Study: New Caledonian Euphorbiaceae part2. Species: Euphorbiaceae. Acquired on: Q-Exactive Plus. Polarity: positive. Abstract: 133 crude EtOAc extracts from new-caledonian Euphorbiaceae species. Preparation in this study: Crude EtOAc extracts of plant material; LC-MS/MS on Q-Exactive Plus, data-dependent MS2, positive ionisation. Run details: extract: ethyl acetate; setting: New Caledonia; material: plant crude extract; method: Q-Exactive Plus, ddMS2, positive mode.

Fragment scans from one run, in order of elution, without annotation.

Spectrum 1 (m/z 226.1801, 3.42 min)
mz <- c(180.1745, 83.0860, 81.0703, 163.1480, 95.0858, 97.1015, 121.1013, 107.0858, 69.0704, 226.1800, 93.0703, 55.0549, 67.0548, 57.0705, 97.0651, 111.0807, 114.0917, 124.1120)
relInt <- c(100, 76, 62, 49, 49, 49, 38, 37, 31, 27, 24, 22, 21, 21, 18, 15, 15, 15)

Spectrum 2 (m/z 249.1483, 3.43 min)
mz <- c(137.0596, 107.0858, 81.0704, 119.0859, 111.0441, 79.0545, 109.0651, 175.1478, 249.1483, 185.1329, 135.0807, 95.0859, 133.1009, 203.1420, 125.0598, 138.0632, 151.0755, 93.0703)
relInt <- c(100, 18, 13, 9, 8, 8, 8, 8, 8, 8, 7, 6, 6, 6, 6, 6, 5, 5)

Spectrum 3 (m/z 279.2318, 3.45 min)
mz <- c(95.0859, 81.0704, 67.0548, 109.1014, 69.0704, 121.1013, 93.0703, 107.0858, 135.1168, 123.1169, 79.0547, 83.0860, 261.2212, 55.0549, 133.1012, 147.1168, 149.1325, 279.2311)
relInt <- c(100, 99, 70, 58, 31, 30, 30, 28, 26, 25, 18, 17, 15, 14, 13, 12, 12, 12)

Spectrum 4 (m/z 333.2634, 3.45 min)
mz <- c(95.0859, 81.0703, 109.1013, 67.0549, 121.1012, 283.0592, 151.0392, 123.1174, 69.0704, 107.0856, 93.0702, 135.1168, 83.0860, 79.0546, 97.1014, 133.1012, 147.1167, 261.2212)
relInt <- c(100, 83, 51, 46, 34, 33, 32, 29, 29, 26, 25, 25, 20, 18, 17, 17, 10, 10)

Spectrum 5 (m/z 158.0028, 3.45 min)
mz <- c(106.9922, 125.0026, 128.9508, 97.0080, 55.9351, 78.9975, 135.9453, 115.9643, 146.9613, 117.9597, 107.9507, 153.9558, 90.9481, 72.9377, 74.9381, 88.9689, 114.9718, 117.9350)
relInt <- c(100, 86, 31, 26, 22, 20, 14, 11, 7, 7, 5, 4, 4, 4, 4, 4, 3, 3)

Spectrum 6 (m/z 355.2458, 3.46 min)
mz <- c(355.2445, 337.2223, 319.2136, 338.2249, 320.2182, 308.8999, 137.0598, 93.0705, 161.0601, 114.0913, 107.0859, 95.0861, 67.0551, 249.0904, 245.1582, 54.0266)
relInt <- c(100, 29, 8, 4, 2, 2, 2, 2, 1, 1, 1, 1, 1, 1, 1, 1)

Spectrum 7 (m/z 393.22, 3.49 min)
mz <- c(333.1667, 393.2247, 149.0232, 64.0590, 221.0780, 334.1705, 359.2194, 375.2146, 150.0260, 257.1504, 181.0470, 361.1981, 303.1558, 303.1927, 319.1880, 114.0913, 235.0952, 207.0988)
relInt <- c(100, 67, 24, 23, 22, 16, 15, 12, 11, 11, 11, 11, 10, 10, 9, 9, 7, 6)

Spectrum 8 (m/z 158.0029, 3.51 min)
mz <- c(106.9922, 125.0025, 128.9507, 97.0079, 55.9351, 78.9975, 135.9453, 115.9642, 117.9596, 146.9612, 90.9481, 153.9557, 74.9380, 107.9506, 72.9376, 88.9688, 114.9717, 117.9350)
relInt <- c(100, 93, 31, 28, 24, 19, 16, 12, 8, 7, 6, 5, 5, 5, 4, 4, 3, 3)

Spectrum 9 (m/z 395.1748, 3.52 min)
mz <- c(98.0967, 311.1167, 182.1541, 64.0068, 64.0029, 312.1202, 395.1727, 140.1183, 99.1000, 96.0816)
relInt <- c(100, 49, 16, 9, 4, 4, 4, 3, 3, 3)

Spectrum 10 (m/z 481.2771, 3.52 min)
mz <- c(481.2766, 359.2189, 317.2083, 145.0468, 360.2229, 409.1660, 318.2127, 443.1284, 114.0914)
relInt <- c(100, 11, 8, 2, 2, 1, 1, 1, 1)

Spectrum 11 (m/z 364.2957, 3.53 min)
mz <- c(212.1755, 144.1130, 364.2949, 60.0562, 93.0702, 107.0857, 126.1024, 72.0562, 69.0703, 84.0811, 81.0703, 194.1654, 135.1165, 111.0807, 109.1013, 196.1808, 140.1181, 296.2330)
relInt <- c(100, 69, 50, 45, 43, 35, 25, 21, 18, 17, 14, 14, 12, 11, 8, 8, 8, 7)

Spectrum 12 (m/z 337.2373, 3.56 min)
mz <- c(109.1013, 121.1012, 107.0859, 95.0859, 97.0651, 93.0701, 81.0702, 85.0651, 119.0856, 247.0964, 69.0704, 147.1169, 135.1167, 105.0703, 161.1320, 133.1007, 123.1168, 145.1012)
relInt <- c(100, 89, 78, 74, 63, 58, 55, 54, 54, 49, 47, 47, 46, 44, 43, 39, 36, 32)

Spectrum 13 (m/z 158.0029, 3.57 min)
mz <- c(106.9922, 125.0026, 128.9508, 97.0079, 55.9351, 78.9975, 135.9453, 115.9642, 146.9612, 117.9596, 90.9481, 107.9507, 72.9376, 153.9557, 88.9689, 74.9381, 114.9716, 73.9454)
relInt <- c(100, 94, 31, 29, 26, 20, 15, 11, 8, 7, 6, 5, 4, 4, 4, 4, 3, 3)

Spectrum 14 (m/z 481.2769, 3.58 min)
mz <- c(481.2769, 359.2193, 317.2084, 145.0469, 360.2225, 318.2128, 359.2632, 114.0915)
relInt <- c(100, 11, 7, 2, 2, 1, 1, 1)

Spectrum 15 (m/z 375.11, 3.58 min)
mz <- c(318.0730, 315.0859, 333.0963, 299.0545, 332.0886, 300.0622, 286.0827, 317.0643, 287.0905, 314.0775, 303.0492, 319.0760, 316.0892, 272.0668, 311.0164, 297.0765, 301.0678, 273.0745)
relInt <- c(100, 82, 36, 36, 33, 26, 15, 14, 13, 12, 10, 9, 8, 7, 6, 5, 5, 4)

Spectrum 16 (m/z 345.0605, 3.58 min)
mz <- c(313.0339, 330.0366, 345.0601, 314.0388, 315.0132, 285.0391, 331.0396, 329.0289, 312.0258, 301.0347, 286.0448)
relInt <- c(100, 98, 74, 15, 13, 12, 10, 6, 4, 3, 2)

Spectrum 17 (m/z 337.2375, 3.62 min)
mz <- c(97.0652, 121.1014, 95.0859, 69.0705, 107.0858, 85.0652, 81.0703, 109.1016, 123.1171, 119.0858, 93.0703, 145.1010, 147.1170, 161.1322, 133.1014, 83.0495, 223.1695, 105.0701)
relInt <- c(100, 97, 89, 88, 82, 77, 72, 72, 70, 66, 50, 50, 49, 45, 42, 39, 38, 37)

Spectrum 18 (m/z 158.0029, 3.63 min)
mz <- c(106.9922, 125.0026, 128.9508, 97.0079, 55.9351, 78.9975, 135.9453, 115.9642, 117.9597, 146.9613, 90.9481, 74.9381, 107.9506, 72.9377, 88.9689, 153.9558, 114.9717, 76.9335)
relInt <- c(100, 88, 27, 26, 23, 19, 14, 12, 8, 7, 5, 5, 4, 4, 4, 4, 3, 2)

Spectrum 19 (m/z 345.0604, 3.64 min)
mz <- c(313.0339, 330.0367, 345.0602, 314.0393, 285.0392, 315.0132, 331.0403, 329.0291, 312.0261, 301.0320, 286.0449)
relInt <- c(100, 93, 69, 14, 12, 12, 9, 7, 3, 3, 3)

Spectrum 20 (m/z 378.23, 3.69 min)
mz <- c(378.2332, 361.2346, 81.0705)
relInt <- c(100, 4, 1)

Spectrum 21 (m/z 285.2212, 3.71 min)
mz <- c(285.2211, 267.2105, 227.1792, 109.1015, 95.0860, 131.0856, 159.1167, 211.1484, 173.1323, 121.1014, 157.1013, 145.1011, 143.0855, 119.0857, 171.1168, 147.1167, 239.1791, 225.1639)
relInt <- c(100, 52, 45, 29, 29, 26, 25, 23, 22, 21, 21, 21, 21, 20, 20, 19, 19, 19)

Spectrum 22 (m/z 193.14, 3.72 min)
mz <- c(119.0494, 120.0526, 193.1418, 100.0761, 72.0450)
relInt <- c(100, 17, 12, 8, 4)

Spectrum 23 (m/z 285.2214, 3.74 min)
mz <- c(285.2214, 227.1797, 157.1013, 145.1014, 159.1170, 107.0860, 171.1170, 119.0859, 267.2108, 185.1327, 147.1170, 95.0860, 121.1015, 173.1326, 81.0705, 109.1016, 133.1014, 211.1482)
relInt <- c(100, 91, 61, 58, 53, 49, 49, 48, 47, 47, 45, 45, 44, 43, 41, 40, 40, 38)

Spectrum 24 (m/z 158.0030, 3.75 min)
mz <- c(106.9923, 125.0027, 97.0080, 128.9509, 55.9352, 78.9976, 135.9454, 115.9643, 117.9598, 146.9614, 90.9482, 74.9381, 153.9559, 107.9508, 88.9690, 72.9377, 142.0780, 114.9718)
relInt <- c(100, 82, 27, 26, 22, 19, 14, 12, 8, 7, 5, 5, 4, 4, 4, 3, 3, 3)

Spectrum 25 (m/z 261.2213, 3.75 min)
mz <- c(203.1797, 147.1169, 133.1014, 95.0860, 107.0859, 135.1170, 161.1325, 243.2107, 121.1013, 119.0859, 145.1011, 159.1170, 69.0705, 123.1173, 173.1324, 109.1014, 187.1485, 201.1640)
relInt <- c(100, 74, 53, 43, 39, 39, 39, 38, 36, 35, 33, 33, 31, 30, 30, 29, 29, 26)

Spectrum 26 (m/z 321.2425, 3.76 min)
mz <- c(95.0859, 69.0705, 109.1015, 81.0704, 107.0859, 85.0653, 121.1016, 123.1170, 147.1165, 149.1326, 93.0702, 97.0651, 119.0859, 135.1167, 151.1482, 159.1163, 133.1011, 201.1632)
relInt <- c(100, 80, 44, 39, 38, 27, 26, 26, 23, 23, 22, 22, 20, 20, 18, 18, 18, 16)

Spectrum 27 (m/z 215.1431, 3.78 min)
mz <- c(215.1430, 197.1325, 187.1481, 145.1012, 131.0856, 159.1168, 119.0857, 169.1012, 105.0702, 155.0856, 173.1324, 81.0704, 95.0859, 159.0804, 107.0857, 93.0703, 182.1091, 173.0959)
relInt <- c(100, 46, 45, 45, 39, 33, 28, 26, 26, 22, 21, 21, 19, 18, 17, 16, 16, 15)

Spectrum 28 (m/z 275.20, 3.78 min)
mz <- c(121.1013, 135.0804, 275.2005, 119.0857, 107.0858, 105.0701, 81.0704, 95.0859, 133.1012, 109.1014, 257.1897, 135.1168, 93.0702, 149.0959, 159.1167, 229.1946, 145.1011, 161.1324)
relInt <- c(100, 96, 90, 88, 71, 65, 65, 65, 57, 56, 53, 40, 36, 35, 35, 34, 34, 33)

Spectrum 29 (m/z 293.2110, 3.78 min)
mz <- c(135.0805, 121.1013, 293.2108, 257.1898, 135.1168, 175.1480, 119.0857, 109.1014, 229.1948, 95.0859, 107.0858, 275.2005, 149.0960, 153.0909, 123.1169, 81.0704, 161.1324, 239.1792)
relInt <- c(100, 96, 93, 70, 37, 37, 34, 33, 31, 30, 29, 28, 26, 26, 25, 24, 24, 20)

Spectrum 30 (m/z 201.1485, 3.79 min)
mz <- c(57.0706, 57.0342, 127.1119, 201.1492, 109.1015, 89.0602, 145.1223, 67.0549, 103.0757, 159.1169, 58.0740, 145.1020)
relInt <- c(100, 25, 19, 12, 12, 12, 11, 8, 5, 4, 3, 3)

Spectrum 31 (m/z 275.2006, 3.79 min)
mz <- c(121.1014, 135.0806, 119.0858, 81.0704, 107.0859, 105.0702, 275.2004, 95.0859, 109.1015, 133.1013, 93.0703, 257.1900, 135.1169, 149.0961, 159.1168, 161.1326, 229.1951, 145.1012)
relInt <- c(100, 89, 71, 62, 61, 57, 56, 55, 51, 46, 41, 35, 34, 31, 28, 26, 26, 26)

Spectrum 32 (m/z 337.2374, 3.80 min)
mz <- c(135.0805, 85.0652, 223.1691, 107.0858, 69.0705, 121.1013, 109.1014, 147.1167, 95.0858, 81.0703, 135.1167, 337.2372, 97.0652, 119.0858, 93.0704, 161.1323, 105.0702, 133.1013)
relInt <- c(100, 90, 84, 67, 66, 65, 55, 54, 51, 43, 40, 40, 39, 35, 35, 33, 31, 31)

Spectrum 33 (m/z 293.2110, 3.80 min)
mz <- c(135.0805, 121.1013, 293.2109, 257.1899, 135.1168, 109.1014, 95.0859, 119.0857, 107.0858, 175.1481, 81.0704, 123.1169, 149.0960, 229.1948, 275.2003, 153.0909, 161.1323, 93.0702)
relInt <- c(100, 99, 63, 49, 34, 34, 33, 33, 33, 31, 27, 25, 24, 24, 23, 23, 22, 21)

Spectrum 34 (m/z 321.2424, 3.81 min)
mz <- c(95.0858, 109.1013, 81.0703, 121.1011, 107.0857, 69.0704, 85.0651, 123.1168, 147.1165, 83.0859, 135.1166, 133.1008, 93.0701, 145.1009, 67.0548, 161.1325, 159.1169, 149.1322)
relInt <- c(100, 80, 74, 60, 60, 59, 56, 54, 49, 47, 46, 39, 39, 38, 36, 36, 34, 34)

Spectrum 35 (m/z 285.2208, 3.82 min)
mz <- c(285.2211, 227.1794, 267.2104, 145.1012, 157.1011, 159.1168, 185.1324, 81.0704, 225.1636, 197.1322, 121.1014, 171.1167, 109.1014, 169.1015, 131.0856, 133.1013, 173.1323, 119.0856)
relInt <- c(100, 65, 43, 35, 32, 30, 30, 29, 28, 27, 26, 26, 26, 25, 25, 24, 23, 23)

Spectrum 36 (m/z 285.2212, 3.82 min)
mz <- c(285.2210, 227.1794, 95.0859, 145.1012, 159.1169, 119.0857, 81.0704, 109.1015, 147.1169, 107.0858, 121.1014, 133.1013, 185.1325, 267.2105, 157.1012, 173.1326, 171.1168, 105.0702)
relInt <- c(100, 87, 62, 61, 61, 60, 60, 57, 54, 54, 49, 48, 47, 47, 46, 45, 44, 40)

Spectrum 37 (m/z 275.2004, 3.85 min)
mz <- c(133.1013, 275.2001, 119.0857, 105.0702, 147.1168, 95.0860, 81.0704, 121.1015, 145.1013, 107.0858, 109.1015, 159.1170, 91.0547, 173.1326, 93.0702, 69.0705, 161.1322, 229.1949)
relInt <- c(100, 77, 70, 63, 58, 43, 43, 42, 37, 36, 35, 34, 33, 29, 28, 27, 27, 27)

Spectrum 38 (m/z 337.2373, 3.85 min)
mz <- c(135.0806, 107.0859, 147.1169, 121.1014, 337.2377, 135.1170, 95.0860, 81.0704, 109.1016, 149.0962, 119.0858, 161.1326, 93.0704, 139.0754, 105.0702, 153.0911, 111.0807, 133.1014)
relInt <- c(100, 38, 35, 34, 32, 24, 24, 24, 21, 19, 19, 18, 18, 18, 17, 17, 15, 14)

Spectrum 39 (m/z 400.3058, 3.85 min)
mz <- c(85.0653, 127.1119, 121.1013, 147.1166, 97.0652, 161.1325, 109.1015, 81.0704, 107.0860, 133.1014, 187.1485, 145.1014, 119.0859, 205.1584, 135.1170, 69.0705, 165.1276, 101.0601)
relInt <- c(100, 67, 55, 55, 53, 46, 37, 35, 35, 34, 34, 33, 32, 27, 26, 22, 21, 20)

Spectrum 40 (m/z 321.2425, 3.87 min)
mz <- c(109.1014, 95.0860, 81.0704, 85.0653, 69.0705, 107.0859, 83.0861, 121.1014, 123.1170, 97.0651, 105.0701, 147.1169, 135.1172, 145.1012, 119.0858, 159.1167, 161.1325, 93.0703)
relInt <- c(100, 90, 82, 75, 75, 68, 64, 61, 56, 52, 50, 48, 45, 45, 44, 40, 40, 40)

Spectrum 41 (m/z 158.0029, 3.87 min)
mz <- c(106.9922, 125.0026, 128.9508, 97.0080, 55.9351, 78.9975, 115.9643, 135.9453, 102.0917, 117.9596, 146.9612, 74.9381, 107.9507, 88.9689, 90.9481, 72.9377, 153.9558, 114.9719)
relInt <- c(100, 89, 29, 27, 23, 20, 15, 13, 13, 9, 7, 6, 4, 4, 4, 4, 4, 3)

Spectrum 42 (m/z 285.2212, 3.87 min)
mz <- c(285.2210, 227.1794, 267.2107, 157.1012, 145.1012, 159.1169, 133.1012, 95.0860, 119.0857, 185.1327, 131.0857, 107.0857, 197.1325, 81.0704, 171.1168, 211.1481, 109.1014, 121.1015)
relInt <- c(100, 53, 42, 33, 31, 30, 29, 29, 28, 27, 26, 26, 26, 26, 26, 26, 22, 21)

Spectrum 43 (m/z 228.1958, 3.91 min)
mz <- c(95.0858, 109.1014, 81.0704, 83.0860, 67.0549, 97.1016, 212.0651, 55.0549, 69.0705, 175.1479, 133.1012, 119.0858, 107.0857, 93.0703, 147.1168, 123.1168, 63.9740, 145.1009)
relInt <- c(100, 64, 51, 44, 31, 27, 26, 24, 22, 21, 21, 17, 14, 14, 13, 12, 11, 11)

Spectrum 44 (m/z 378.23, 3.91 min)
mz <- c(378.2325, 231.1353, 232.1388, 359.2189, 346.2469, 317.1720, 360.2219, 287.1618, 93.0701, 107.0858, 151.1117, 72.0561, 81.0704, 141.0520, 317.2091, 229.1566, 210.1597)
relInt <- c(100, 78, 21, 7, 7, 5, 5, 3, 3, 3, 3, 3, 3, 2, 2, 2, 2)

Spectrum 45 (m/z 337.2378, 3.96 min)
mz <- c(95.0859, 121.1013, 81.0704, 107.0858, 69.0705, 109.1014, 93.0703, 123.1171, 97.0651, 135.0806, 57.0706, 67.0549, 119.0859, 147.1169, 133.1012, 135.1171, 85.0652, 161.1325)
relInt <- c(100, 98, 90, 87, 78, 75, 69, 64, 56, 52, 49, 49, 44, 43, 42, 41, 38, 38)

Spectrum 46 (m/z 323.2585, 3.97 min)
mz <- c(203.1793, 95.0860, 109.1015, 81.0704, 123.1171, 323.2590, 163.1481, 135.1170, 121.1015, 107.0859, 147.1169, 161.1326, 133.1014, 149.1326, 191.1793, 93.0703, 137.1324, 261.2216)
relInt <- c(100, 93, 83, 79, 62, 58, 56, 55, 54, 51, 45, 44, 42, 42, 37, 36, 36, 35)

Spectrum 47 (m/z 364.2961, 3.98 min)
mz <- c(72.0563, 81.0704, 228.1707, 69.0705, 364.2957, 212.1759, 107.0859, 93.0703, 60.0564, 95.0860, 210.1602, 109.1014, 194.1653, 150.1280, 133.1012, 135.1167, 67.0549, 79.0550)
relInt <- c(100, 86, 75, 52, 50, 45, 42, 37, 35, 28, 27, 15, 14, 13, 13, 9, 8, 8)

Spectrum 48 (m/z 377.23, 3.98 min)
mz <- c(231.1356, 232.1389, 377.2298, 287.1619, 289.1771, 153.0522, 359.2195, 288.1647, 317.1723, 229.1564, 327.1932)
relInt <- c(100, 30, 22, 5, 3, 2, 2, 2, 2, 2, 2)

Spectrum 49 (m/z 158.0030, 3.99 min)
mz <- c(106.9923, 125.0027, 97.0080, 128.9509, 78.9976, 55.9351, 115.9643, 135.9455, 102.0918, 117.9598, 146.9614, 74.9382, 107.9508, 90.9481, 88.9689, 142.0778, 95.0495, 153.9558)
relInt <- c(100, 82, 25, 24, 19, 19, 15, 12, 10, 10, 6, 5, 4, 4, 4, 3, 3, 3)

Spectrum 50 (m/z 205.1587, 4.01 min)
mz <- c(205.1586, 123.1170, 121.1013, 135.1168, 145.1011, 107.0859, 95.0860, 147.1168, 149.1324, 69.0705, 109.1013, 187.1479, 105.0702, 93.0703, 81.0704, 131.0855, 119.0858, 121.0649)
relInt <- c(100, 86, 83, 76, 74, 72, 68, 62, 60, 58, 48, 48, 45, 45, 43, 36, 35, 32)

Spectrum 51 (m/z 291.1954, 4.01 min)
mz <- c(135.0805, 119.0857, 81.0704, 147.0803, 145.1012, 79.0547, 107.0858, 109.0650, 131.0856, 93.0703, 105.0701, 67.0549, 55.0550, 97.1016, 161.0961, 117.0701, 95.0859, 83.0861)
relInt <- c(100, 99, 79, 68, 64, 54, 53, 49, 49, 48, 42, 42, 39, 38, 38, 37, 36, 35)

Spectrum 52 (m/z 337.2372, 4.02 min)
mz <- c(319.2265, 123.1171, 337.2371, 95.0859, 81.0704, 109.1016, 121.1017, 69.0705, 85.0654, 107.0861, 93.0704, 147.1165, 105.0702, 97.0651, 119.0857, 135.1171, 161.1326, 175.1481)
relInt <- c(100, 94, 74, 53, 53, 50, 48, 45, 41, 40, 39, 38, 37, 34, 34, 30, 29, 28)

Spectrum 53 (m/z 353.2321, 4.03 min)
mz <- c(121.1013, 99.0444, 69.0705, 107.0858, 147.1169, 109.1014, 119.0856, 81.0704, 97.0651, 145.1011, 95.0859, 161.1324, 113.0599, 163.1119, 101.0601, 105.0701, 187.1479, 85.0653)
relInt <- c(100, 79, 79, 74, 72, 69, 65, 59, 58, 51, 50, 48, 39, 39, 37, 35, 34, 33)

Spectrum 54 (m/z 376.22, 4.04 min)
mz <- c(376.2172, 203.1041, 181.0470, 217.1561, 231.1355, 245.1510, 246.1578, 204.1076, 218.1597, 357.2036, 153.0525, 182.0508, 247.1632, 175.1094, 358.2062, 331.2253, 189.1255, 287.1622)
relInt <- c(100, 34, 29, 19, 19, 17, 14, 6, 6, 5, 4, 4, 4, 3, 3, 2, 2, 2)

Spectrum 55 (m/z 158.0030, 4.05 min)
mz <- c(106.9923, 125.0027, 97.0080, 128.9509, 78.9976, 55.9351, 115.9643, 135.9454, 117.9598, 102.0917, 74.9381, 146.9614, 107.9508, 90.9481, 88.9689, 153.9558, 72.9377, 114.9718)
relInt <- c(100, 77, 23, 23, 19, 18, 13, 13, 9, 6, 5, 5, 4, 4, 3, 3, 3, 3)

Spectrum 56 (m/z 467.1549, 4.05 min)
mz <- c(331.1176, 288.0991, 268.9968, 413.0177, 255.1014, 301.1057, 332.1207, 272.1040, 227.1067, 271.0963, 257.0809, 395.0057, 289.1042, 266.9810, 303.1226, 250.9852, 316.0952, 273.1113)
relInt <- c(100, 30, 18, 18, 18, 15, 13, 10, 9, 8, 8, 7, 7, 7, 7, 6, 6, 6)

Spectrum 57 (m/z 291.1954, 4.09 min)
mz <- c(57.0342, 135.0805, 81.0704, 131.0855, 91.0547, 93.0703, 105.0701, 109.0650, 117.0700, 145.1011, 67.0549, 119.0857, 107.0857, 79.0548, 95.0858, 217.1588, 85.0653, 161.0960)
relInt <- c(100, 61, 45, 43, 42, 41, 39, 37, 37, 36, 36, 35, 32, 31, 30, 29, 25, 23)

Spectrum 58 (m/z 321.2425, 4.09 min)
mz <- c(95.0859, 81.0704, 107.0858, 109.1015, 121.1012, 123.1170, 119.0857, 69.0705, 227.1795, 135.1168, 259.2061, 93.0703, 147.1170, 187.1481, 159.1166, 97.0651, 133.1013, 303.2308)
relInt <- c(100, 80, 78, 65, 60, 58, 56, 55, 50, 50, 40, 40, 40, 38, 38, 37, 36, 36)

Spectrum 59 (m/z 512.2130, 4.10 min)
mz <- c(331.1175, 288.0990, 332.1212, 63.9984, 255.1017, 373.1278, 303.1211, 313.1067, 289.1046, 272.1038, 301.1061, 271.0963, 63.9949, 249.0755, 363.1457, 273.1112)
relInt <- c(100, 15, 14, 11, 8, 7, 6, 5, 5, 4, 4, 4, 3, 3, 3, 3)

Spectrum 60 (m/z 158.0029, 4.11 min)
mz <- c(106.9922, 125.0026, 97.0080, 128.9508, 78.9975, 55.9351, 115.9643, 135.9453, 117.9597, 146.9612, 74.9381, 102.0917, 90.9481, 153.9559, 107.9507, 76.9335, 72.9376, 114.9717)
relInt <- c(100, 92, 28, 25, 20, 19, 16, 12, 10, 7, 7, 6, 4, 4, 4, 3, 3, 3)
